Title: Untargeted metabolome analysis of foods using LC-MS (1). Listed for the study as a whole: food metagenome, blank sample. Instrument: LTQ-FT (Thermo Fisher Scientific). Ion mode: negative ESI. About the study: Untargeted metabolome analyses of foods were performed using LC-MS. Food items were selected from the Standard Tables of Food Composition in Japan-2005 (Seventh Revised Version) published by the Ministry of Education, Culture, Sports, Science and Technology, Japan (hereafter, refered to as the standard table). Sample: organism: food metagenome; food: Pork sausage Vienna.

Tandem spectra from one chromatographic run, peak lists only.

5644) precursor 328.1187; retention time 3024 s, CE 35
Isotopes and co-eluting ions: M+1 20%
313.1565:100 296.1941:7 176.0341:4 150.9716:3

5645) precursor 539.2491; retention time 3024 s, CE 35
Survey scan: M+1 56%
533.7208:5 522.3602:20 521.3539:81 510.3788:17 509.3428:100 503.2076:14 492.5211:4 491.5551:5 479.3301:27 465.5620:14 447.1797:5 422.7008:5 421.4962:5 373.2650:6

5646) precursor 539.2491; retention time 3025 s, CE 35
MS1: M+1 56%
523.4077:26 522.3482:58 521.3073:100 511.3240:19 510.3815:58 509.3024:72 504.5068:13 503.4926:9 492.4525:7 480.4533:36 479.2634:32 477.5071:6 429.6566:10 422.2755:14

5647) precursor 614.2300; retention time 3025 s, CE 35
597.0806:17 596.1236:53 590.7142:13 576.0911:10 509.2795:12 508.3030:15 493.3750:21 492.7111:13 487.2743:13 433.1276:13 372.0359:15 338.9292:12 336.3028:100 318.2761:22

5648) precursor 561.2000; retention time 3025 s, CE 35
546.1541:79 543.9164:63 543.0685:80 542.2853:63 525.0888:45 517.0939:75 515.1197:49 510.3873:78 509.4183:72 508.3878:100 489.7160:30 431.1810:25 411.2616:36 304.2972:46

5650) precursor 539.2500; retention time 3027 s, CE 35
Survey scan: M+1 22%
530.7151:4 522.4491:11 521.3200:100 510.3915:19 509.3920:80 503.2827:14 495.1888:3 492.9321:6 491.4805:4 480.2957:5 479.3845:23 421.3403:4 391.2567:9 333.3699:10

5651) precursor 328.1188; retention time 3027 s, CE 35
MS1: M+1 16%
314.2531:100 313.1310:13 311.1869:6 301.2171:5 297.0725:8 293.0963:2 285.1210:3 283.1495:2 176.1269:4

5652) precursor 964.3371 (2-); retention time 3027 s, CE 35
1917.1208:31 1044.7878:36 946.1868:65 933.4917:41 919.8631:23 904.2801:22 902.4510:27 889.8419:32 855.9337:46 835.0356:100 763.3431:31 691.3950:36 523.4533:27 307.2849:27

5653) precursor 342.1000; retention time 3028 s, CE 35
327.0964:21 324.0725:15 323.1180:6 307.0031:4 305.9866:6 298.0167:10 297.3036:7 206.1540:6 190.9428:6 178.8974:5 175.0462:8 166.0422:100 161.1859:5 136.0027:6

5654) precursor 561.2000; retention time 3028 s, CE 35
543.0090:58 537.3655:51 530.2124:51 525.1099:23 524.4180:39 518.3480:39 517.3257:44 510.6196:17 509.3724:56 508.4290:100 486.8118:24 473.3345:36 471.1227:20 399.3517:22

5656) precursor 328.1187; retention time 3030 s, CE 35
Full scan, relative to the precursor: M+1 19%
314.2238:100 313.1465:17 311.1277:5 297.2814:6 296.3678:2 285.2002:5 194.0595:2 177.0686:3 175.8907:2

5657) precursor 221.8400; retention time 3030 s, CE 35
207.0119:11 205.0351:7 203.8653:100 193.9269:15 184.8850:3 178.1820:3 175.1693:3 163.8913:3 160.1454:2 159.0378:2 145.0311:6 101.8943:3 94.0609:6

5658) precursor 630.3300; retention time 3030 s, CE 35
586.4530:7 584.9026:14 584.2855:15 570.3815:100 566.2366:12 563.0161:5 553.2271:5 541.0734:11 525.4567:8 447.0859:5 410.1874:5 360.0375:8 327.3503:10 306.1930:6

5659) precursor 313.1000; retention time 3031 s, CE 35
295.2117:31 285.3133:8 277.1037:19 269.2784:44 267.0071:7 255.1415:4 226.8601:6 207.2032:16 206.0536:24 194.0123:100 193.0494:22 192.0588:36 164.0195:87 151.0717:92

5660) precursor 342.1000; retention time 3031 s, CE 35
327.2477:26 324.2265:21 323.2618:15 305.9801:12 299.2208:6 217.0677:4 205.9953:6 191.9166:10 190.9416:4 180.1103:4 175.0031:14 166.0296:100 161.1208:8 135.0888:8

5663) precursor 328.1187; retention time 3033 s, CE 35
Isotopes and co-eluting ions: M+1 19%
314.1438:100 313.1480:22 311.2056:4 297.2632:5 293.1085:2 151.0797:2

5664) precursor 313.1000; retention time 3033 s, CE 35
298.2417:8 295.0308:58 285.0285:9 276.9706:13 269.0836:36 254.8967:7 207.0252:25 205.9858:23 194.0405:85 193.0122:46 192.0100:51 164.0181:100 151.0528:85 149.9911:9

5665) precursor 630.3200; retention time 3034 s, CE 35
612.2648:7 594.2672:13 586.4935:12 573.2330:18 570.2280:100 566.3224:17 552.5578:18 546.2847:8 499.5312:10 494.4516:8 483.2872:13 402.7445:6 381.3316:6 327.0969:7

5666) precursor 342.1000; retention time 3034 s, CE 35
327.2256:22 325.1136:5 324.2253:6 323.3319:6 312.3438:5 304.9093:6 206.0578:7 191.9780:5 179.8946:7 174.9736:13 166.0235:100 161.0661:5 135.9133:5 134.9277:7

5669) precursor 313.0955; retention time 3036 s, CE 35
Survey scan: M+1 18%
296.2020:7 295.2099:54 277.0341:11 270.1148:8 268.9902:44 267.0840:7 255.1188:15 207.0364:20 206.0423:34 194.0575:80 192.9888:36 191.9866:56 164.0095:100 151.0492:95

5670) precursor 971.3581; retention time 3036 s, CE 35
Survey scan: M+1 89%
953.0536:100 951.9494:23 949.4500:15 944.9913:22 939.7797:43 928.3367:20 927.1599:47 923.4363:94 912.7774:77 755.0750:25 725.0632:89 620.3281:21 504.2433:30 461.2914:29

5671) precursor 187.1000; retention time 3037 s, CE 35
168.9757:9 142.9624:3 125.0551:100

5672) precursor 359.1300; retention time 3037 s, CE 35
343.3755:3 342.1824:2 341.2044:27 323.9858:5 323.0937:10 315.1625:100 313.1833:7

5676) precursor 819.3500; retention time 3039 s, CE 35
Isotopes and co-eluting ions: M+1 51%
802.4302:7 801.0363:7 789.3931:4 783.2142:5 746.9968:4 718.5781:5 701.2674:5 697.1553:7 610.4625:5 579.4662:7 553.3487:100 429.4989:5 400.2762:7 344.2275:6

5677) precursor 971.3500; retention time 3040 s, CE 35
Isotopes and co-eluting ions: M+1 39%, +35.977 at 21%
956.1484:21 952.9749:92 941.9089:18 940.2302:26 926.7974:13 923.0800:34 773.0868:100 755.5621:24 725.4703:58 724.8514:10 626.8882:28 563.3467:20 465.5497:19 378.1635:24

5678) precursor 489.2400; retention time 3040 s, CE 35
472.0498:3 471.3048:9 460.4312:3 459.4047:100 454.1649:6 445.3416:4 443.0886:3 431.4924:2 429.0436:2 371.0346:2 189.0761:5 162.8626:3

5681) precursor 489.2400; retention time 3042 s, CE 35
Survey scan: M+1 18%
471.2100:11 460.5473:3 459.9398:2 459.2968:100 454.4145:3 453.0930:4 447.2494:2 443.1528:6 303.3411:2 287.8250:3 203.0061:3 189.0138:6 182.9641:3

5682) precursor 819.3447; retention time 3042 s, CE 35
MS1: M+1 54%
804.4795:7 802.2422:4 801.3652:8 800.6008:6 782.1086:4 775.5733:8 760.3694:4 757.3499:3 697.5732:4 610.5342:6 579.5633:7 553.3516:100 535.3940:4 380.3860:3

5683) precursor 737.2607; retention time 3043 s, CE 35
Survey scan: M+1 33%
728.6298:30 719.0159:100 709.1032:20 706.8456:16 692.8229:21 690.9184:43 677.5508:17 673.0582:15 646.9374:15 640.3881:68 609.0677:17 573.2444:21 566.4822:66 334.0569:22

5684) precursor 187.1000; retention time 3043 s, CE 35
169.0025:9 142.9757:4 124.9801:100

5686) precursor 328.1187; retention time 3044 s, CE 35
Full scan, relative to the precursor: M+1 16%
313.1502:100 296.2023:5 194.0748:2 176.0604:3 151.0961:2

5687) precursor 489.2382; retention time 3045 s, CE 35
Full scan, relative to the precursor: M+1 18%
471.3859:9 459.3750:100 454.1348:2 443.3144:2 303.0522:2 188.9754:6

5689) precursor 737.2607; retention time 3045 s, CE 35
727.8911:38 718.7167:100 709.6268:23 701.2165:62 691.1962:18 685.5698:41 659.2579:22 624.9429:24 613.6035:19 602.0184:18 577.3636:20 515.2776:32 513.2391:39 471.5012:26

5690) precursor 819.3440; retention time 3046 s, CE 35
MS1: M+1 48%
801.1562:8 781.0875:3 780.1907:4 775.5357:5 772.9330:7 761.6091:3 757.5829:4 743.0587:6 713.2387:2 682.2158:4 610.3005:3 553.3445:100 552.3449:4 326.3199:2

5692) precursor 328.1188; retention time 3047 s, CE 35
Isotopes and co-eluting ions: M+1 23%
313.1431:100 296.2598:6 176.0984:4

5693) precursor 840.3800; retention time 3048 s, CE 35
823.2049:13 822.4091:9 818.9911:8 817.8551:10 810.2134:11 809.5053:100 800.6215:5 787.5142:15 778.1345:4 736.2062:8 726.3199:7 692.0179:7 659.2964:8 468.2827:15

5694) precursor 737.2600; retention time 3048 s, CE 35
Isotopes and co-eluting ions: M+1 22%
721.0425:100 719.1389:83 718.2232:31 707.5612:66 706.4183:87 699.9774:24 699.0356:27 693.2504:53 682.9857:22 676.9158:18 640.9399:53 539.8760:37 490.0652:29 394.9674:35

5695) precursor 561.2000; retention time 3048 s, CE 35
542.6066:79 530.8389:46 526.2337:26 525.2153:26 517.0989:15 516.3650:14 514.9767:14 509.2670:22 508.3067:100 479.2397:24 465.1519:15 429.4378:19 356.4170:27 222.9955:26

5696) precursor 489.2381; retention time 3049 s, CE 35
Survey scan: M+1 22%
472.3532:5 471.3300:6 461.4286:3 460.3075:100 459.3362:74 454.1751:14 452.2650:3 443.9596:6 354.1545:4 342.3870:3 303.1501:5 302.1090:3 244.2289:3 189.0033:8

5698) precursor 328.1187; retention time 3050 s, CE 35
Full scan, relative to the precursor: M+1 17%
313.1372:100 296.1382:8 193.9802:2 150.9675:2

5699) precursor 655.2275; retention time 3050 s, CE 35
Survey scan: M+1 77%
626.8135:5 618.9642:3 609.3363:5 515.3994:37 500.2850:18 493.2499:10 492.3021:100 477.4695:5 476.1816:13 460.3113:4 352.2833:6 338.2625:6 337.1855:8 313.1932:3

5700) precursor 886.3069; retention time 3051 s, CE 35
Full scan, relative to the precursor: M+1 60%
867.6623:2 854.9966:3 796.4988:2 757.3111:17 723.4901:2 687.3922:2 636.3911:37 620.2969:5 613.2958:100 569.2083:6 542.3310:3 483.1700:4 467.2875:3 409.1916:3

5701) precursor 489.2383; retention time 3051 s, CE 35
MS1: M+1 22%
472.3228:5 471.2473:13 461.4212:3 460.3218:72 459.3141:100 455.2843:2 454.1836:11 342.1484:3 303.3433:4 203.0366:2 189.0441:4

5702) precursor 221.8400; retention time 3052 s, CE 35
205.1144:2 203.8653:100 203.0428:18 201.1244:3 193.0535:3 177.1481:11 175.1071:3 158.8804:2 150.9738:6 138.1412:5

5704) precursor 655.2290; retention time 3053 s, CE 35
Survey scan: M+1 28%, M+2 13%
637.3592:4 609.2068:6 516.1910:4 515.3016:42 500.1735:20 493.2745:4 492.2624:100 476.2481:13 460.1301:3 352.1758:9 338.1780:7 337.1873:12 329.1436:5 286.3105:3

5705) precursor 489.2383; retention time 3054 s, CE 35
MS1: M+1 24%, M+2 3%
472.2200:8 471.3497:16 461.3918:5 460.4290:100 459.2780:88 454.2457:15 397.0217:2 355.0210:3 302.9846:8 203.1040:4 189.0744:9 185.0777:3

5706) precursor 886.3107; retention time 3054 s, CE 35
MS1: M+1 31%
867.8978:8 852.2476:4 831.1113:4 757.3127:22 723.2045:11 705.3596:3 692.1885:2 648.5451:2 636.2658:29 613.3350:100 569.4543:4 483.2062:2 457.5240:3 306.3205:3

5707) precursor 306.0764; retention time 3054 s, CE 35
288.1733:87 287.1819:22 272.1221:100 270.2325:3 269.2849:5 254.1691:88 242.2533:4 209.9404:6 197.0998:5 179.0272:17 177.0435:11 160.0941:10 143.0783:8 127.9586:4

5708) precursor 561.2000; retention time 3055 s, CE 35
542.6509:6 541.0851:12 525.0786:14 523.9925:11 516.8819:26 515.1416:8 511.2266:10 509.5381:33 508.5092:100 498.5314:13 427.2990:15 369.2281:14 306.0641:9 301.1523:7

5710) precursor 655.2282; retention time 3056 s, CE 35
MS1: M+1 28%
516.2935:4 515.2828:51 501.1866:2 500.2598:24 493.2511:14 492.2393:100 477.3111:3 476.2747:9 460.3463:6 352.2651:7 338.2057:6 337.2763:16 329.1708:3

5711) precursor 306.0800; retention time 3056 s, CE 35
290.1683:3 288.1876:72 273.1158:3 272.1642:100 254.1202:88 242.1143:3 231.2245:2 210.1707:8 180.1681:2 178.9823:6 177.0450:8 160.0094:4 142.9883:12 127.9543:11

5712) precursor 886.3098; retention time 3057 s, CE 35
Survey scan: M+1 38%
868.2077:13 863.7042:4 842.6346:6 808.4253:7 757.1984:13 723.3082:6 705.6126:4 689.4866:4 648.4557:6 636.3538:22 613.2540:100 597.3537:5 592.3688:5 569.1869:8

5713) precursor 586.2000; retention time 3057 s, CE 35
569.1036:5 567.9601:9 549.9880:4 547.7527:3 541.7980:4 524.5285:3 501.2115:4 495.2219:2 437.1900:3 400.1809:3 385.0662:4 306.1934:100 272.1433:4 254.2129:7

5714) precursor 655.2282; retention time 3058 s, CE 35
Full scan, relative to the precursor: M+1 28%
638.0065:13 519.0317:10 516.2584:46 515.3133:41 502.2293:8 501.4034:27 500.3188:40 493.3000:94 492.2345:100 477.2506:16 476.3145:14 338.1929:15 337.2537:9 330.3704:9

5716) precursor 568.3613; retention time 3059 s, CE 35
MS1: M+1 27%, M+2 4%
508.4618:100

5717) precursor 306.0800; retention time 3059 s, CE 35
289.9313:3 288.1147:82 287.3301:25 272.1409:94 269.2173:5 262.1779:2 254.0394:100 243.2552:5 210.1183:9 179.0138:8 176.9773:6 159.9311:7 143.0585:11 127.9743:9

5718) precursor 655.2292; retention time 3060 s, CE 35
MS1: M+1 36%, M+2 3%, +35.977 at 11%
637.6099:8 516.3998:53 515.3004:55 501.2669:22 500.2553:28 494.2797:8 493.4277:78 492.3703:100 477.0872:11 476.0126:15 353.3096:7 352.2491:9 338.2917:15 337.0340:17

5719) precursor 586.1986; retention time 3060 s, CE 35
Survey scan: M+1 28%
568.7474:6 568.0887:7 567.2527:3 549.3950:3 548.2449:4 542.3097:6 541.3615:2 539.7731:12 499.1647:6 415.3311:3 306.2248:100 272.2498:4 258.1593:3 184.0147:2

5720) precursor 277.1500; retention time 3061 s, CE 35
259.2452:100 257.1627:2 249.1530:3 246.7659:2 241.1264:8 233.0838:4 215.1836:10 209.0475:3 199.2114:9 165.2088:4

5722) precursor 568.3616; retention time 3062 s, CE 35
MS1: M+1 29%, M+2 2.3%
508.3771:100

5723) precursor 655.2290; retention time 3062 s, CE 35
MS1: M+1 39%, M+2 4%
517.3155:4 516.3448:50 515.2429:33 501.2859:39 500.3375:10 494.5265:6 493.2605:77 492.2432:100 477.5148:10 476.3406:7 353.1715:8 352.3004:7 338.1896:10 337.1539:16

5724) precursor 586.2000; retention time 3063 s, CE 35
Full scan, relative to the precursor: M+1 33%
577.5901:4 567.8184:4 559.7953:4 542.3893:7 541.7570:4 540.1862:4 510.5493:3 507.9050:12 501.1988:4 448.9778:7 420.2058:3 306.0870:100 272.2394:3 254.2394:9

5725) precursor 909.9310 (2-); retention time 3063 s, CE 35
891.9813:100 872.1447:10 845.7036:7 836.9653:5 836.2607:35 831.3294:6 828.0774:8 827.1038:49 818.3567:5 812.4308:5 714.9965:5 649.9240:5 613.3102:6 426.1948:5

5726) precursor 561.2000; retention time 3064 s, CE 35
552.0528:43 543.1198:45 522.8985:14 517.4474:19 516.4324:27 514.8003:20 510.4681:17 509.4543:72 508.3237:100 503.3328:15 463.2558:30 411.4554:15 306.1736:16 296.3360:16

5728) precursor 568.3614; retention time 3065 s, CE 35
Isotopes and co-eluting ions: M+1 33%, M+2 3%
508.3929:100

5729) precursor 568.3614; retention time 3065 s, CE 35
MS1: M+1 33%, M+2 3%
509.3870:72 508.3907:100

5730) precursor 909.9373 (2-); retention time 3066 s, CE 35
1093.7147:6 891.9956:100 886.7333:6 877.0695:7 845.5128:9 836.4193:51 835.7888:7 827.8929:14 827.1702:46 812.2757:11 796.2199:14 762.3563:7 714.9510:12 635.9043:8

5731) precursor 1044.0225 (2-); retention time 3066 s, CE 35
1026.1274:11 1020.2184:10 940.3319:100 931.2565:11 925.2327:23

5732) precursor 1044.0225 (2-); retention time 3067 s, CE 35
1025.9209:10 1020.0111:14 940.0383:100 930.9454:12 925.1085:20

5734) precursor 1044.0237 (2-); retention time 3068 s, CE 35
1026.2764:17 1020.3159:15 940.2806:100 931.6615:6 931.0186:9 925.3092:25

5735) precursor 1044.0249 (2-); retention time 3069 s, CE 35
1026.0063:12 1020.0726:12 940.0277:100 931.1095:10 925.0878:18

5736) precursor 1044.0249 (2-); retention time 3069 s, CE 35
1027.0288:5 1026.4038:15 1021.0372:4 1020.3992:10 941.0605:27 940.4501:100 932.2493:3 931.4515:10 926.1909:7 925.5350:16 924.9236:2

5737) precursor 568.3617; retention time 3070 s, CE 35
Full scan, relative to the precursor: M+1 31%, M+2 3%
551.4130:3 525.1213:3 523.1514:2 509.3559:96 508.3509:100

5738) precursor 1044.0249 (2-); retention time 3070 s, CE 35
1027.8652:3 1027.1053:25 1021.0559:21 941.6484:32 941.0221:100 940.3948:25 932.4346:7 931.8025:13 926.5861:6 925.8915:29 916.5492:2

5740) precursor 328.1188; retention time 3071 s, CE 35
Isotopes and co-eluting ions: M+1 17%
313.2137:100 255.0169:6 192.1088:18 190.0756:7 178.0745:86 176.9940:26 174.9776:65 166.1413:7 160.9630:19 159.9196:11 152.0276:13 149.0721:21 135.0354:80 134.0466:12

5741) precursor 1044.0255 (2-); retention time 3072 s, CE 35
1026.1498:17 1020.5488:7 1019.9402:6 940.2255:100 931.1764:14 925.6444:10 925.0398:14 916.4401:2

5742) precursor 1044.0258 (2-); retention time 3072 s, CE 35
1025.9448:16 1020.0551:14 940.0444:100 931.0857:14 925.0936:26

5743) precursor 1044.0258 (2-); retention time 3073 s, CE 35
1027.0682:6 1026.4287:10 1021.1449:5 1020.4819:12 940.6471:100 931.6051:12 926.1479:4 925.4492:16

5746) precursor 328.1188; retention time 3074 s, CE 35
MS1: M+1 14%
313.0711:100 192.0902:19 190.1281:9 177.9939:77 177.0329:22 176.1048:7 174.9495:86 166.0079:7 161.0210:22 159.9550:11 151.9753:15 149.0963:18 135.0558:83 134.0931:11

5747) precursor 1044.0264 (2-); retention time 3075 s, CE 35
1027.1179:4 1026.4485:14 1021.1331:5 1020.3579:11 941.1210:45 940.4402:100 932.1681:6 931.5245:15 926.0646:8 925.4569:17

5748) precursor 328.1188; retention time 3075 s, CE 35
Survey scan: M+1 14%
314.2437:100 313.1691:34 311.1883:37 285.2181:38 179.0308:54 178.0535:61 177.0515:14 176.0407:34 174.9046:43 161.9825:12 161.0138:34 148.9446:23 136.0075:28 134.9024:75

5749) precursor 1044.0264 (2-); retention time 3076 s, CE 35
1027.5610:5 1026.8899:18 1020.9343:15 941.6746:23 940.8229:100 932.7925:3 931.9637:19 926.2844:18 925.3276:9

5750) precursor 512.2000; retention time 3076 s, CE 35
480.3176:20 476.2707:29 473.8807:4 468.4100:21 466.0878:7 450.2487:5 436.3220:12 384.2448:3 375.2878:100 373.2224:78 350.3506:3 348.3601:3 329.0897:4 210.1604:3

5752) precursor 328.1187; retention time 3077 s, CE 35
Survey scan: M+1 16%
313.2032:100 193.9525:4 191.9943:13 190.0248:8 178.0070:76 177.0139:19 174.9785:70 161.0480:24 160.0593:10 151.9234:17 149.0540:25 148.1008:5 135.0801:70 134.0523:5

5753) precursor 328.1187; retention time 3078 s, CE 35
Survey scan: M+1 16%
314.1428:100 313.1817:17 311.2700:21 285.1008:25 192.1551:15 179.0294:44 178.0495:62 177.0618:14 176.0740:39 174.9742:44 161.9112:14 160.9562:25 136.0177:33 134.9099:67

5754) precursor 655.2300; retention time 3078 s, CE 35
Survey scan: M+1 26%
638.2037:6 637.1854:6 634.7833:7 608.9060:5 575.2244:5 515.1982:35 500.0819:22 493.5446:9 492.2213:100 476.2047:11 352.1913:11 338.2021:6 337.2905:8 329.2268:4

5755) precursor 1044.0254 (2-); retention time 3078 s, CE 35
1027.0406:22 1021.1663:14 1005.1083:2 941.2839:100 940.5780:38 932.8242:5 931.9885:13 926.1783:24 925.3604:9

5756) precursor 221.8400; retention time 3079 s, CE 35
205.9465:23 186.0684:14 184.8883:8 179.0939:100 178.0115:85 177.0554:66 175.0940:8 161.1032:12 143.1064:7 136.9605:10 123.9273:20 118.9414:12 97.1202:8 78.9085:8

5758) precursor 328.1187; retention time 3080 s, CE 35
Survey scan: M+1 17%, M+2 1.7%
314.1902:100 313.1920:19 311.1065:18 285.2189:14 193.1537:11 179.0335:39 178.0539:42 177.0474:14 176.0067:22 175.1141:34 160.9685:16 150.1463:12 136.0087:29 134.9852:45

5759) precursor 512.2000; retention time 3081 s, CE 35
494.5458:9 493.7043:10 490.2816:6 480.2643:18 476.1033:10 474.1118:6 468.2602:7 449.1700:3 436.3541:8 375.3232:100 373.2293:70 329.1177:6 285.1810:5 283.2579:9

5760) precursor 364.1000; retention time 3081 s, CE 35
328.1382:100 320.9911:3 320.1382:2
